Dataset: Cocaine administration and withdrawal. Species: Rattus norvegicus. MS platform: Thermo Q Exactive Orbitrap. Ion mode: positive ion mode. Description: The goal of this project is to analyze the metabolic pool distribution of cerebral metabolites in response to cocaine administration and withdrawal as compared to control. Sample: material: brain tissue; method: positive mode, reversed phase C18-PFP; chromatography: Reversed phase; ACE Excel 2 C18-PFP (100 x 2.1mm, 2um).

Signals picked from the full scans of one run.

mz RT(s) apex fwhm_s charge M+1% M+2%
456.3 122 3.0e4 3 1 43 -
257.1 123 6.7e4 2 - - -
545.9 123 6.3e4 2 1 24 -
698.8 123 5.9e4 2 1 39 -
427.9 123 5.2e4 3 - - -
579.1 123 4.3e4 3 1 32 23
201.0 123 4.3e4 7 - - -
232.1 123 7.3e4 2 - - -
578.3 123 6.8e4 2 - - -
233.2 123 3.6e4 3 - - -
231.2 123 3.4e4 2 - - -
341.3 123 3.3e4 2 - - -
409.5 123 3.0e4 4 - - -
212.1 123 1.0e5 2 - - -
229.0 123 6.6e4 2 - - -
665.9 123 5.0e4 2 - - -
185.2 123 4.5e4 19 - - -
263.9 123 4.2e4 2 - - -
428.2 123 3.4e4 4 - - -
315.2 123 2.9e4 3 - - -
209.2 124 4.1e4 13 - - -
351.4 124 3.9e4 2 - - -
293.4 124 3.9e4 2 - - -
447.8 124 3.8e4 2 - - -
598.2 124 3.5e4 4 1 35 -
526.7 124 3.0e4 3 - - -
551.0 124 8.1e4 2 1 31 -
457.9 124 4.5e4 5 - - -
429.1 124 4.1e4 2 1 33 -
261.2 125 5.5e4 2 - - -
692.7 125 3.9e4 2 1 26 -
657.5 125 3.4e4 2 - - -
329.6 125 3.4e4 3 - - -
438.5 125 9.1e4 3 - - -
186.1 125 8.9e4 18 - - -
152.2 125 4.3e4 19 - - -
590.9 125 3.6e4 2 - - -
290.2 125 2.7e4 4 - - -
238.2 125 7.9e4 2 - - -
645.6 125 4.6e4 2 - - -
237.2 125 4.0e4 2 - - -
555.3 126 5.0e4 2 1 38 23
509.6 126 4.4e4 2 - - -
484.4 126 4.0e4 2 1 31 -
666.8 126 3.5e4 2 - - -
510.6 126 3.0e4 3 - - -
368.1 126 7.2e4 3 - - -
624.7 126 5.7e4 2 - - -
471.1 126 4.0e4 3 - - -
95.6 127 1.2e5 3 - - -
163.1 127 6.5e4 9 - - -
240.2 127 2.9e4 2 - - -
180.2 127 1.0e5 9 - - -
374.8 127 8.4e4 2 - - -
295.1 127 7.3e4 2 1 16 19
744.1 127 7.1e4 3 - - -
610.6 127 4.8e4 2 1 23 20
519.9 127 4.6e4 2 1 40 30
553.1 127 3.5e4 2 1 46 -
714.8 127 3.0e4 2 1 44 25
357.2 128 5.1e4 3 - - -
258.9 128 4.7e4 2 - - -
380.3 128 3.8e4 2 - - -
393.2 128 3.6e4 2 1 43 -
423.5 128 3.6e4 4 - - -
252.2 128 3.0e4 2 - - -
360.1 128 2.8e4 3 - - -
95.2 129 5.0e4 3 - - -
203.1 129 3.5e4 2 - - -
253.2 129 6.5e4 2 1 25 -
228.2 129 3.4e4 8 - - -
445.9 129 3.3e4 3 - - -
280.0 130 3.8e4 4 - - -
416.1 130 3.3e4 3 - - -
165.0 130 3.0e4 18 - - -
441.5 130 3.3e4 2 - - -
436.0 130 6.2e4 2 1 29 25
706.8 130 2.8e4 2 - - -
192.2 131 6.2e4 2 - - -
404.1 131 4.7e4 2 - - -
193.3 131 4.2e4 4 - - -
655.0 131 3.3e4 2 1 54 -
402.9 131 3.2e4 2 - - -
300.4 131 6.1e4 2 - - -
301.3 131 5.7e4 2 - - -
824.0 131 4.3e4 2 - - -
82.9 131 3.6e4 3 - - -
413.1 131 1.1e5 1 - - -
399.2 131 8.7e4 2 - - -
819.6 131 7.5e4 2 1 52 -
339.0 131 2.8e4 3 - - -
397.9 132 7.6e4 2 - - -
869.8 132 4.9e4 2 1 65 -
391.1 132 4.2e4 3 - - -
317.8 132 3.5e4 2 - - -
639.1 132 2.9e4 2 - - -
321.9 132 2.7e4 3 - - -
223.1 132 1.1e5 2 - - -
264.9 132 4.3e4 2 - - -
335.8 132 2.9e4 2 - - -
432.0 132 2.9e4 3 - - -
507.7 132 2.9e4 2 - - -
281.2 133 9.8e4 2 1 17 -
707.2 133 9.7e4 2 - - -
117.2 133 6.5e4 3 - - -
134.1 133 3.3e4 2 - - -
525.8 133 3.0e4 4 - - -
99.1 133 2.8e4 20 - - -
164.1 134 4.6e4 2 - - -
239.2 134 3.9e4 2 - - -
261.2 134 3.8e4 2 - - -
457.4 134 4.7e4 2 - - -
203.1 134 3.9e4 3 - - -
456.5 134 4.8e4 2 - - -
646.0 135 5.7e4 3 - - -
441.9 135 3.3e4 2 - - -
95.3 135 4.9e4 4 - - -
295.1 135 4.8e4 2 - - -
494.8 135 4.7e4 2 - - -
92.5 135 3.8e4 17 - - -
696.6 136 1.1e5 2 1 25 10
301.3 136 9.2e4 3 1 34 -
477.3 136 2.8e4 1 - - -
324.1 137 5.8e4 2 1 34 21
446.0 137 2.7e4 7 - - -
481.9 138 5.8e4 2 - - -
448.3 138 3.4e4 2 - - -
361.5 138 3.3e4 2 - - -
764.7 138 7.2e4 2 1 10 -
389.2 138 3.4e4 2 - - -
582.1 138 2.7e4 2 - - -
372.1 138 2.7e4 3 - - -
139.2 139 4.9e4 18 - - -
507.7 139 9.9e4 3 - - -
300.3 139 7.6e4 2 - - -
508.2 139 7.0e4 3 - - -
221.2 139 3.5e4 7 - - -
222.1 139 3.1e4 6 - - -
253.3 139 2.9e4 7 - - -
206.1 140 4.8e4 3 - - -
476.6 140 3.2e4 3 1 35 -
460.3 140 2.9e4 3 - - -
356.1 140 4.3e4 2 - - -
242.9 140 3.7e4 3 - - -
225.2 140 3.5e4 3 - - -
226.0 140 1.0e5 2 - - -
306.2 140 9.1e4 2 1 16 -
87.2 141 6.1e4 20 - - -
445.1 141 5.6e4 2 - - -
593.3 141 5.6e4 2 - - -
176.1 141 4.6e4 3 - - -
137.2 141 3.4e4 3 - - -
159.1 141 3.3e4 12 - - -
574.3 141 2.9e4 4 - - -
295.1 141 6.7e4 2 - - -
592.7 141 5.6e4 3 - - -
172.1 141 5.5e4 3 - - -
925.3 141 3.3e4 2 - - -
469.3 141 3.3e4 3 - - -
572.1 141 3.1e4 3 - - -
515.1 141 3.0e4 3 - - -
442.1 141 2.7e4 4 - - -
397.7 142 2.8e4 3 - - -
144.3 142 4.5e4 2 - - -
440.8 142 8.4e4 2 1 48 23
654.0 142 3.5e4 2 - - -
209.1 142 3.3e4 12 - - -
162.1 142 3.2e4 19 - - -
292.2 142 3.1e4 3 - - -
319.2 143 2.7e4 2 1 27 -
119.1 144 5.1e4 29 - - -
345.0 144 3.5e4 2 - - -
262.2 145 7.6e4 2 1 28 -
605.8 145 6.2e4 3 - - -
742.9 145 4.7e4 2 1 31 -
454.6 145 4.7e4 3 1 40 -
267.2 145 3.2e4 3 - - -
395.3 145 2.7e4 4 - - -
616.8 145 3.7e4 4 - - -
413.0 145 1.0e5 2 1 20 -
375.1 145 9.2e4 2 1 24 -
457.2 145 3.8e4 3 - - -
694.1 146 4.1e4 3 1 22 -
283.2 146 4.0e4 2 - - -
610.6 146 3.8e4 3 - - -
697.6 146 3.8e4 3 - - -
542.7 146 2.8e4 2 - - -
253.8 146 9.0e4 2 - - -
813.8 146 6.2e4 2 - - -
976.1 146 4.8e4 2 - - -
305.2 146 3.8e4 2 - - -
651.0 146 3.7e4 2 1 46 24
212.9 146 3.6e4 10 - - -
501.0 146 3.1e4 2 - - -
512.2 146 3.0e4 2 - - -
241.0 146 2.7e4 2 - - -
314.2 147 1.0e5 2 1 21 -
224.1 147 9.3e4 2 - - -
194.1 147 7.3e4 2 - - -
160.2 147 6.2e4 2 - - -
